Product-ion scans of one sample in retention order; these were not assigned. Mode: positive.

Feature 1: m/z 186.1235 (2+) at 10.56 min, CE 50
55.054  22
60.056  46
65.250  19
70.065  1000
71.068  21
72.081  176
116.070  22
140.143  21
158.093  50
167.039  17
175.118  119
206.424  18
228.399  44
228.430  86
274.187  72

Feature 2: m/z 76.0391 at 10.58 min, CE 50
59.068  666
76.039  1000

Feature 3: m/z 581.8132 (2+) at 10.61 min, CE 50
127.086  118
143.082  175
143.118  125
171.076  210
204.848  91
228.409  1000
228.439  182
464.534  103
555.296  172
612.309  263

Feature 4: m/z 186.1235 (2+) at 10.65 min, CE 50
55.054  25
60.056  50
70.065  1000
71.068  20
72.081  220
112.087  15
115.087  14
116.071  49
130.098  15
142.098  20
158.092  39
175.119  132
228.405  12
228.432  12
257.161  19
274.187  91

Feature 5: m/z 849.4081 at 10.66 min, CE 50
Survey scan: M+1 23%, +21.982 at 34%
114.056  317
127.086  418
142.050  349
143.081  286
171.076  542
187.107  458
202.228  258
255.030  324
268.127  383
454.230  1000
721.349  839

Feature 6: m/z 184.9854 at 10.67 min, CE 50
49.990  542
70.065  1000
72.081  941
77.002  569

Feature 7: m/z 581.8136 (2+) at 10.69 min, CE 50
124.491  169
146.380  177
161.597  167
171.077  170
193.284  150
228.411  1000
246.651  154
642.410  154
695.195  172
744.962  177

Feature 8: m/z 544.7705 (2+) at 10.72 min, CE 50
120.081  961
122.172  310
171.076  386
228.409  1000
297.154  314
432.469  316
438.253  341
1045.127  389

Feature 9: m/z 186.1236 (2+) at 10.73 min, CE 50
55.054  20
60.056  49
70.065  1000
71.068  23
72.081  197
112.087  19
116.071  42
130.097  16
142.097  20
158.093  37
175.119  142
228.420  12
257.160  11
274.188  101

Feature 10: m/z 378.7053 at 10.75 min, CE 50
70.065  1000
84.081  412
110.071  609
181.807  260
309.968  301
335.164  284

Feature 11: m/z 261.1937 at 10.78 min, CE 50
56.049  39
84.081  1000
85.084  585
86.096  25
87.100  13
101.107  19
129.102  46
130.087  21
130.106  39
131.090  21
147.113  32
148.116  28
198.167  12
244.173  45

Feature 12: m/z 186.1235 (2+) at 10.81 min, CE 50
55.054  22
60.056  53
70.065  1000
71.068  21
72.081  206
112.087  16
115.086  15
116.071  50
130.097  14
142.097  28
158.092  37
175.119  142
228.418  38
257.161  20
274.187  114

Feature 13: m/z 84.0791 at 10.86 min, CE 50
41.038  238
56.049  1000
84.081  228

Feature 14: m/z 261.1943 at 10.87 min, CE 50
56.049  35
57.053  14
67.054  11
84.081  1000
85.084  623
86.096  24
87.100  12
101.107  15
102.111  11
129.102  32
130.086  15
130.106  28
131.089  12
147.113  22
148.116  23
244.173  51

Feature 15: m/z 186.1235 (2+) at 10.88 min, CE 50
55.054  21
60.056  43
70.065  1000
71.068  25
72.081  175
112.087  13
114.103  10
115.086  18
116.071  43
130.097  13
142.097  30
158.092  32
175.119  135
228.418  44
239.150  11
257.161  17
274.187  106

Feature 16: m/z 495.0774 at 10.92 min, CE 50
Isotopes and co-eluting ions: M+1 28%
70.065  1000
82.974  401
258.030  570
263.101  404

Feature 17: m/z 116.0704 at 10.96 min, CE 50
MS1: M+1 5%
70.065  1000
116.071  197

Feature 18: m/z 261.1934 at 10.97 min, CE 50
56.049  33
57.053  12
67.054  11
84.081  1000
85.084  630
86.096  32
87.099  17
101.107  13
129.102  36
130.087  22
130.106  35
131.090  17
147.113  30
148.116  23
244.173  51

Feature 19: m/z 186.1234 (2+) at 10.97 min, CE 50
54.735  108
64.309  99
70.065  1000
72.081  226
175.120  154
208.924  101
224.949  104
228.426  434

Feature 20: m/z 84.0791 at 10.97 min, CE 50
41.038  262
56.049  1000
84.081  99

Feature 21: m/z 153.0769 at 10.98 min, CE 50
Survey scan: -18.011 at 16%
59.060  108
88.058  1000
106.068  209
135.067  90

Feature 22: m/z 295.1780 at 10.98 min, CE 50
56.049  32
67.054  15
84.081  1000
85.084  438
101.107  21
120.081  19
121.084  24
129.102  42
130.086  19
130.105  26
131.090  10
147.113  14
148.116  14
278.158  21

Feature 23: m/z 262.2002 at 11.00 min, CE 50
56.049  39
57.053  11
67.054  10
84.081  1000
85.084  488
86.087  123
86.096  21
87.100  13
101.107  18
102.111  12
129.102  25
130.086  11
130.106  15
132.091  13
147.113  18
148.116  11
149.118  18
245.175  33
262.203  16

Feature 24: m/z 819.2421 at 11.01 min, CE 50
155.112  840
304.779  1000
315.782  922
518.608  923

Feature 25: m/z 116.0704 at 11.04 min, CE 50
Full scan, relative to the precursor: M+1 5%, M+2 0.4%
70.065  1000
116.070  193

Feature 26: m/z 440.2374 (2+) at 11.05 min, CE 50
110.071  326
127.086  1000
143.081  146
155.082  394
156.077  433
203.605  148
228.369  128
228.417  833
228.474  180
291.552  170
374.110  154
460.429  140
522.961  143
612.313  393
725.391  350

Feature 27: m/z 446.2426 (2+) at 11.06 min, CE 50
104.053  178
127.087  342
129.102  384
130.087  235
141.102  241
143.082  192
147.113  435
150.964  79
155.083  147
169.097  133
171.076  204
226.120  109
226.155  88
228.423  1000
244.165  671
255.146  81
361.698  111
497.286  127
554.307  434
625.343  292
626.339  93
779.417  131

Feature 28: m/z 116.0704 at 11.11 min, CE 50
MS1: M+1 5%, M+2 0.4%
70.065  1000
116.070  182

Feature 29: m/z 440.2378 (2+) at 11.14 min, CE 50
103.651  78
110.072  367
121.453  93
124.841  82
127.086  415
143.081  130
155.082  135
156.077  403
171.076  108
192.740  86
218.643  82
228.417  1000
285.829  89
612.319  93
725.391  172

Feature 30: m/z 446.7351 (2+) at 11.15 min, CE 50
104.053  262
127.086  643
129.102  555
130.069  231
130.086  497
141.102  473
143.082  591
147.113  518
155.081  177
169.098  151
171.076  375
175.119  142
226.120  179
226.156  229
228.400  304
228.432  399
244.165  1000
312.166  190
554.301  583
625.339  532
722.393  233
779.417  262

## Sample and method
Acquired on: Thermo Orbitrap Exploris 240
Sample: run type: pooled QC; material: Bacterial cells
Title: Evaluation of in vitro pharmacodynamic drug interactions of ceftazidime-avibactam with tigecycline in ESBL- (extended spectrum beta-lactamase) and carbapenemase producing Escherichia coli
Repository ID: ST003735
